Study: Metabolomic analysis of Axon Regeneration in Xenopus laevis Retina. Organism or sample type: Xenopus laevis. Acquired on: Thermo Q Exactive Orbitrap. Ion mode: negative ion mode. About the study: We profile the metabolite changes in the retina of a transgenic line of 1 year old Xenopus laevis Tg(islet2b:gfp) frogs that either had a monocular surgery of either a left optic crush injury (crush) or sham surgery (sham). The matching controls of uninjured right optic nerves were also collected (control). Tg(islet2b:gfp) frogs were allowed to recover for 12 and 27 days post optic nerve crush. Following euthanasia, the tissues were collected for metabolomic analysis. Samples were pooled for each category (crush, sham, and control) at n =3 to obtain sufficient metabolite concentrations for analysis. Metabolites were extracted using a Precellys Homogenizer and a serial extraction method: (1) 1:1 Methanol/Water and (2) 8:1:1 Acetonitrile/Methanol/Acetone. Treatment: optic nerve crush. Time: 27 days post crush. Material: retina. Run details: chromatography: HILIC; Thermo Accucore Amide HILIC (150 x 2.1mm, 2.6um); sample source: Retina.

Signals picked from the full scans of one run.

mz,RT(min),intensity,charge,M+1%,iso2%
146.938,0.74,2.8e4,-,-,-
248.960,0.74,2.4e4,-,-,-
128.958,0.74,2.0e4,-,-,-
182.896,0.74,1.6e4,-,-,-
336.859,0.74,1.3e4,-,-,-
316.948,0.74,1.3e4,-,-,-
258.916,0.74,1.2e4,-,-,-
179.902,0.74,1.2e4,-,-,-
230.766,0.74,1.0e4,-,-,-
129.975,0.74,1.0e4,-,-,-
235.926,0.74,9.6e3,-,-,-
384.936,0.74,9.1e3,-,-,-
188.933,0.74,8.4e3,-,-,-
126.880,0.74,8.2e3,-,-,-
335.862,0.74,7.4e3,-,-,-
197.889,0.74,6.7e3,-,-,-
196.946,0.74,6.0e3,-,-,-
498.784,0.74,6.0e3,-,-,-
185.865,0.74,5.5e3,-,-,-
173.084,0.74,5.5e3,-,-,-
352.854,0.74,5.3e3,-,-,-
128.877,0.74,4.3e3,-,-,-
168.875,0.74,3.8e3,-,-,-
257.919,0.74,3.6e3,-,-,-
154.923,0.74,3.5e3,-,-,-
87.717,0.74,2.7e3,-,-,-
472.761,0.74,2.7e3,-,-,-
183.848,0.81,7.8e3,-,-,-
244.807,0.83,1.4e4,-,-,-
246.805,0.83,1.3e4,-,-,-
248.802,0.83,3.9e3,-,-,-
269.811,0.83,3.0e3,-,-,-
182.873,0.83,2.6e3,-,-,-
157.870,0.85,5.2e4,-,-,-
218.093,0.85,5.1e4,-,-,-
159.868,0.85,4.4e4,-,-,-
165.902,0.85,1.4e4,-,-,-
253.773,0.85,1.2e4,-,-,-
167.900,0.85,7.4e3,-,-,-
210.900,0.85,6.5e3,-,-,-
146.907,0.85,6.3e3,-,-,-
123.910,0.85,5.6e3,-,-,-
87.002,0.85,5.1e3,-,-,-
181.881,0.85,3.8e3,-,-,-
223.878,0.85,3.5e3,-,-,-
316.948,0.88,1.1e4,-,-,-
91.004,0.88,7.5e3,-,-,-
384.936,0.88,6.3e3,-,-,-
188.932,0.88,6.3e3,-,-,-
102.956,0.88,5.9e3,-,-,-
276.779,0.88,4.4e3,-,-,-
112.982,0.88,4.4e3,-,-,-
91.000,0.88,3.7e3,-,-,-
311.169,0.88,3.7e3,-,-,-
104.953,0.88,2.9e3,-,-,-
157.870,0.92,3.7e4,-,-,-
137.008,0.92,2.1e4,-,-,-
196.811,0.92,5.8e3,-,-,-
68.994,0.95,1.4e4,-,-,-
193.815,0.99,2.4e4,-,-,-
105.959,0.99,2.2e4,-,-,-
255.771,0.99,1.8e4,-,-,-
107.993,0.99,1.7e4,-,-,-
191.854,0.99,1.7e4,-,-,-
121.912,0.99,1.3e4,-,-,-
165.836,0.99,1.2e4,-,-,-
226.801,0.99,8.8e3,-,-,-
129.975,0.99,8.7e3,-,-,-
187.041,0.99,7.7e3,-,-,-
171.870,0.99,7.4e3,-,-,-
316.801,0.99,7.2e3,-,-,-
230.766,0.99,6.8e3,-,-,-
306.773,0.99,6.6e3,-,-,-
232.764,0.99,6.2e3,-,-,-
234.761,0.99,5.9e3,-,-,-
182.996,0.99,5.6e3,-,-,-
161.849,0.99,5.1e3,-,-,-
250.884,0.99,5.0e3,-,-,-
178.815,0.99,4.1e3,-,-,-
488.075,0.99,3.0e3,-,-,-
490.072,0.99,2.7e3,-,-,-
168.835,0.99,2.7e3,-,-,-
92.006,1.01,5.2e4,-,-,-
82.971,1.01,4.5e4,-,-,-
93.007,1.01,2.2e4,-,-,-
91.004,1.01,1.5e4,-,-,-
103.980,1.01,9.0e3,-,-,-
225.897,1.01,5.6e3,-,-,-
178.904,1.01,5.5e3,-,-,-
318.798,1.01,5.4e3,-,-,-
278.777,1.01,4.5e3,-,-,-
161.864,1.01,3.9e3,-,-,-
128.958,1.04,5.6e4,-,-,-
148.006,1.04,5.4e4,1,3,3
68.994,1.04,5.3e4,-,-,-
210.867,1.04,4.9e4,-,-,-
218.093,1.04,4.7e4,-,-,-
166.832,1.04,4.6e4,-,-,-
193.877,1.04,4.4e4,-,-,-
173.091,1.04,4.3e4,-,-,-
187.842,1.04,4.0e4,-,-,-
163.839,1.04,3.9e4,-,-,-
206.854,1.04,3.9e4,-,-,-
316.948,1.04,3.6e4,-,-,-
136.861,1.04,3.2e4,-,-,-
129.975,1.04,3.1e4,-,-,-
209.833,1.04,3.1e4,-,-,-
182.874,1.04,3.1e4,-,-,-
126.880,1.04,3.0e4,-,-,-
257.819,1.04,2.8e4,-,-,-
336.859,1.04,2.8e4,-,-,-
181.852,1.04,2.7e4,-,-,-
258.916,1.04,2.7e4,-,-,-
182.896,1.04,2.6e4,-,-,-
247.810,1.04,2.6e4,-,-,-
136.909,1.04,2.6e4,-,-,-
235.926,1.04,2.5e4,-,-,-
231.071,1.04,2.4e4,-,-,-
224.803,1.04,2.4e4,-,-,-
139.001,1.04,2.3e4,-,-,-
228.846,1.04,2.3e4,-,-,-
325.184,1.04,2.3e4,1,25,-
226.978,1.04,2.3e4,-,-,-
255.822,1.04,2.3e4,-,-,-
128.877,1.04,2.0e4,-,-,-
135.970,1.04,2.0e4,-,-,-
326.830,1.04,2.0e4,1,22,39
196.946,1.04,1.8e4,-,-,-
203.905,1.04,1.8e4,-,-,-
253.773,1.04,1.8e4,-,-,-
179.902,1.04,1.8e4,-,-,-
384.935,1.04,1.8e4,-,-,-
230.843,1.04,1.8e4,-,-,-
164.004,1.04,1.6e4,-,-,-
174.864,1.04,1.6e4,-,-,-
188.933,1.04,1.5e4,-,-,-
248.887,1.04,1.5e4,-,-,-
231.931,1.04,1.4e4,-,-,-
138.859,1.04,1.4e4,-,-,-
311.169,1.04,1.4e4,-,-,-
91.001,1.04,1.4e4,-,-,-
335.862,1.04,1.4e4,-,-,-
264.935,1.04,1.4e4,-,-,-
169.873,1.04,1.2e4,-,-,-
195.874,1.04,1.2e4,-,-,-
208.851,1.04,1.2e4,-,-,-
332.922,1.04,1.2e4,-,-,-
196.811,1.04,1.2e4,-,-,-
241.823,1.04,1.2e4,-,-,-
238.931,1.04,1.2e4,-,-,-
179.879,1.04,1.2e4,-,-,-
246.805,1.04,1.1e4,-,-,-
265.148,1.04,1.1e4,-,-,-
184.848,1.04,1.1e4,-,-,-
298.943,1.04,1.1e4,-,-,-
257.768,1.04,1.1e4,-,-,-
244.807,1.04,1.0e4,-,-,-
249.808,1.04,1.0e4,-,-,-
197.963,1.04,9.8e3,-,-,-
238.858,1.04,9.8e3,-,-,-
146.907,1.04,9.7e3,-,-,-
197.889,1.04,9.6e3,-,-,-
152.925,1.04,9.4e3,-,-,-
145.941,1.04,9.4e3,-,-,-
259.816,1.04,9.3e3,-,-,-
325.833,1.04,9.3e3,-,-,-
339.200,1.04,9.3e3,-,-,-
215.868,1.04,8.7e3,-,-,-
216.821,1.04,8.6e3,-,-,-
162.835,1.04,8.3e3,-,-,-
108.934,1.04,8.2e3,-,-,-
243.820,1.04,8.1e3,-,-,-
168.875,1.04,8.1e3,-,-,-
186.103,1.04,7.9e3,-,-,-
203.844,1.04,7.3e3,-,-,-
138.906,1.04,7.1e3,-,-,-
498.784,1.04,7.1e3,-,-,-
156.873,1.04,7.1e3,-,-,-
199.823,1.04,7.1e3,-,-,-
452.923,1.04,7.0e3,-,-,-
207.918,1.04,7.0e3,-,-,-
149.886,1.04,6.9e3,-,-,-
214.135,1.04,6.8e3,-,-,-
156.877,1.04,6.7e3,-,-,-
211.018,1.04,6.7e3,-,-,-
315.804,1.04,6.3e3,-,-,-
216.883,1.04,6.1e3,-,-,-
201.821,1.04,6.0e3,-,-,-
123.901,1.04,6.0e3,-,-,-
296.744,1.04,5.9e3,-,-,-
206.789,1.04,5.8e3,-,-,-
298.741,1.04,5.8e3,-,-,-
261.865,1.04,5.6e3,-,-,-
257.919,1.04,5.3e3,-,-,-
306.919,1.04,5.2e3,-,-,-
208.786,1.04,5.2e3,-,-,-
317.801,1.04,5.1e3,-,-,-
326.903,1.04,5.0e3,-,-,-
119.946,1.04,4.9e3,-,-,-
344.361,1.04,4.9e3,-,-,-
